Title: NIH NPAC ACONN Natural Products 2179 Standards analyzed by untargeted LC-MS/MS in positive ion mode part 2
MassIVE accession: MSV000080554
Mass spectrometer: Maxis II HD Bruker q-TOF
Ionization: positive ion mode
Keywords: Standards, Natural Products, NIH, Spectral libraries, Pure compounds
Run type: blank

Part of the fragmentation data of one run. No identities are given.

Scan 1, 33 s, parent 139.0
top: 79.0; 97.0 | high: 98.5 | mid: 89.0; 89.5; 95.0; 96.0; 102.5; 109.0; 137.0; 137.0; 139.0 | low: 77.0; 91.0; 109.0; 121.0; 126.0; 127.0

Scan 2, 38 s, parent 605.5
top: 152.9; 171.0 | high: 545.5 | mid: 155.9; 169.0; 172.0; 546.0; 566.0; 575.5 | low: 134.2; 137.9; 173.0; 189.0; 247.9; 261.0; 379.0; 489.5; 506.5; 536.7; 544.0; 546.5; 547.0

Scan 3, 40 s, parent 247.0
top: 159.0; 187.0 | high: 143.0; 144.0; 153.9; 169.0; 171.9; 186.9 | mid: 90.9; 108.9; 125.0; 126.0; 168.9 | low: 87.9; 118.1; 123.0; 125.0; 131.1; 141.0; 183.3; 189.9; 204.9

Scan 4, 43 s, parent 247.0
top: 159.0; 169.0; 186.9 | high: 143.0; 144.0; 168.9; 171.9; 187.0 | mid: 90.9; 108.9; 125.0; 141.0; 153.9; 172.0; 189.9 | low: 110.0; 126.0; 144.0; 146.9; 167.0; 173.9; 195.9

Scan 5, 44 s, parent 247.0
top: 159.0; 186.9 | high: 141.0; 143.0; 144.0; 169.0; 171.9; 187.0 | mid: 125.0; 153.9; 168.9; 189.9 | low: 79.0; 89.0; 90.9; 108.9; 117.0; 117.4; 126.9; 147.9; 180.3; 218.9

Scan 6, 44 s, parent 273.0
top: 185.0; 195.0 | high: 125.0; 141.0; 157.0; 167.0; 213.0 | mid: 107.0; 107.0; 123.0; 142.0; 151.0; 152.0 | low: 90.9; 108.0; 139.0; 149.0; 150.4; 167.1; 180.0; 185.0; 193.1

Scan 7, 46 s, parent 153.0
top: 97.0 | high: 79.0 | mid: 101.0; 105.0; 109.0; 132.0; 139.0; 141.0; 142.0 | low: 79.0; 90.9; 97.1; 107.0; 110.0; 111.0; 116.9; 121.0; 123.0; 127.0; 131.8; 134.9; 141.0

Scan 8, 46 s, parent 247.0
top: 159.0; 186.9 | high: 125.0; 143.0; 144.0; 168.9; 171.9; 187.0 | mid: 90.9; 141.0; 153.9; 169.0; 189.9; 204.9 | low: 108.9; 110.0; 126.0; 145.0; 157.0; 167.0; 187.0; 195.0

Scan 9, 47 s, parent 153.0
top: 97.0 | high: 79.0 | mid: 118.0; 141.0; 142.0 | low: 74.9; 77.0; 88.0; 89.0; 93.5; 101.0; 101.5; 105.0; 107.5; 110.0; 117.0; 121.0; 121.0; 126.0; 132.0; 141.0; 143.0

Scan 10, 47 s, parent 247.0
top: 159.0 | high: 143.0; 153.9; 186.9; 187.0 | mid: 90.9; 125.0; 141.0; 144.0; 168.9; 169.0; 171.9; 189.9; 204.9 | low: 108.9; 117.9; 126.0; 139.0; 143.0; 146.0; 160.0; 247.0

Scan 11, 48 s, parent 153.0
top: 97.0 | high: 79.0 | mid: 123.0; 139.0; 141.0; 141.0 | low: 72.9; 83.9; 89.0; 90.9; 92.1; 101.0; 107.0; 115.0; 118.0; 120.0; 123.0; 126.0; 136.9; 139.0; 151.0

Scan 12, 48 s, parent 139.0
top: 97.0 | high: 79.0 | mid: 80.9; 88.0; 89.5; 89.5; 93.5; 95.0; 96.0; 105.0; 110.0; 112.0; 119.0; 119.5; 124.0 | low: 95.5; 106.0; 120.0; 121.0

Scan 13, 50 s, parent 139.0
top: 97.0 | high: 110.0 | mid: 79.0; 118.0; 123.0 | low: 79.0; 80.5; 87.5; 88.5; 91.0; 96.0; 97.0; 98.5; 105.0; 105.0; 105.5; 106.0; 109.0; 117.5; 121.0; 121.0; 139.0

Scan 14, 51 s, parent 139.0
top: 97.0 | mid: 79.0; 98.5; 123.0; 124.0 | low: 79.0; 81.0; 87.5; 90.9; 95.0; 97.0; 102.5; 105.0; 106.0; 118.0; 125.9; 126.0; 139.0

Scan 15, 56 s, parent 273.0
top: 195.0 | high: 141.0; 157.0; 167.0; 185.0; 213.0 | mid: 107.0; 107.0; 123.0; 125.0; 151.0 | low: 79.0; 97.0; 124.0; 125.0; 126.0; 126.5; 133.9; 139.0; 145.0; 213.0; 214.0

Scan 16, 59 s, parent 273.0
top: 195.0 | high: 141.0; 157.0; 167.0; 185.0 | mid: 97.0; 123.0; 125.0; 139.0; 151.0; 213.0 | low: 79.0; 107.0; 107.0; 135.0; 143.0; 187.0; 193.1

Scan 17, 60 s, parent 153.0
top: 97.0 | high: 79.0; 116.9; 118.0; 141.0; 141.0 | mid: 89.0; 91.0; 93.0; 101.0; 105.0; 107.0; 110.0; 143.0; 151.0 | low: 126.5; 134.9

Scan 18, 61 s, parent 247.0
top: 159.0; 187.0 | high: 141.0; 143.0; 144.0; 169.0; 171.9; 186.9 | mid: 97.0; 125.0; 144.9; 153.9; 168.9; 189.9; 204.9 | low: 90.9; 90.9; 92.6; 108.9; 114.3; 123.5; 126.9

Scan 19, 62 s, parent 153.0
top: 97.0 | mid: 79.0; 139.0; 141.0; 141.0 | low: 89.0; 101.0; 101.9; 102.0; 105.0; 109.0; 115.0; 116.9; 117.9; 120.9; 121.9; 123.0; 124.9; 135.9; 137.0; 142.0; 143.0

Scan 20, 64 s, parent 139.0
top: 97.0 | high: 79.0 | mid: 88.0; 96.0; 98.5; 99.0; 109.0; 111.5 | low: 77.8; 79.0; 88.0; 89.5; 93.0; 95.0; 107.9; 109.0; 115.0; 120.9; 123.0; 124.0; 125.0; 126.0

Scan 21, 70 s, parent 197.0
top: 135.0 | mid: 79.0; 137.9; 153.0; 159.0; 169.0; 179.1; 186.9 | low: 79.0; 80.0; 90.9; 107.0; 117.9; 126.0; 150.9; 169.0; 197.0

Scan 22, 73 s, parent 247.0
top: 159.0; 187.0 | high: 143.0; 144.0; 169.0; 171.9 | mid: 90.9; 125.0; 141.0; 153.9; 168.9; 186.9; 189.9 | low: 79.0; 96.8; 108.9; 110.0; 143.0; 155.9; 160.0; 172.0; 204.9

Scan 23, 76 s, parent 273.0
top: 157.0; 195.0 | high: 123.0; 141.0; 151.0; 167.0; 185.0 | mid: 97.0; 107.0; 125.0; 139.0; 213.0 | low: 72.9; 117.1; 134.9; 136.0; 152.0; 170.0; 183.9; 189.0; 196.0; 212.9

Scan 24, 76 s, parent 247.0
top: 159.0 | high: 186.9 | mid: 90.9; 125.0; 141.0; 143.0; 144.0; 153.9; 168.9; 169.0; 171.9; 187.0 | low: 99.0; 108.9; 118.0; 126.0; 141.0; 154.0; 157.0; 172.0; 185.0; 189.9

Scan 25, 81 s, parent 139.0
top: 97.0 | high: 79.0; 79.0 | mid: 79.5; 89.5; 95.0; 99.0; 123.0; 139.0 | low: 79.0; 86.0; 95.0; 96.5; 105.0; 124.0; 126.0

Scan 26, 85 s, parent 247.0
top: 159.0; 187.0 | high: 143.0; 144.0; 186.9 | mid: 90.9; 108.9; 125.0; 126.9; 141.0; 153.9; 168.9; 169.0; 171.9; 189.9 | low: 123.4; 126.0; 144.0; 155.9; 167.0; 172.0; 247.1

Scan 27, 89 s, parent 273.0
top: 157.0; 185.0; 195.0 | high: 141.0; 167.0; 213.0 | mid: 107.0; 117.0; 123.0; 125.0; 139.0 | low: 85.0; 91.0; 91.0; 126.0; 131.0; 149.0; 151.0; 166.9; 195.0; 196.0; 213.0

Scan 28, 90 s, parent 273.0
top: 195.0 | high: 123.0; 157.0; 167.0; 185.0; 213.0 | mid: 125.0; 125.0; 139.0; 141.0 | low: 90.9; 105.0; 107.0; 107.0; 119.0; 143.0; 151.0; 157.0; 169.0; 175.0; 180.0; 186.0

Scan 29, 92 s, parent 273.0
top: 141.0; 167.0; 195.0 | high: 157.0; 185.0; 213.0 | mid: 107.0; 125.0 | low: 107.0; 117.0; 123.0; 126.0; 139.0; 142.0; 142.0; 151.0; 158.0; 166.9; 194.8; 236.9; 265.1; 273.1

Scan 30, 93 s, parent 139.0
top: 97.0 | high: 118.0; 124.0 | mid: 79.0; 86.0; 93.0; 95.0; 96.0; 96.5; 99.0; 108.0; 115.0; 117.0; 118.0; 126.0; 139.0 | low: 96.2; 124.9; 139.0
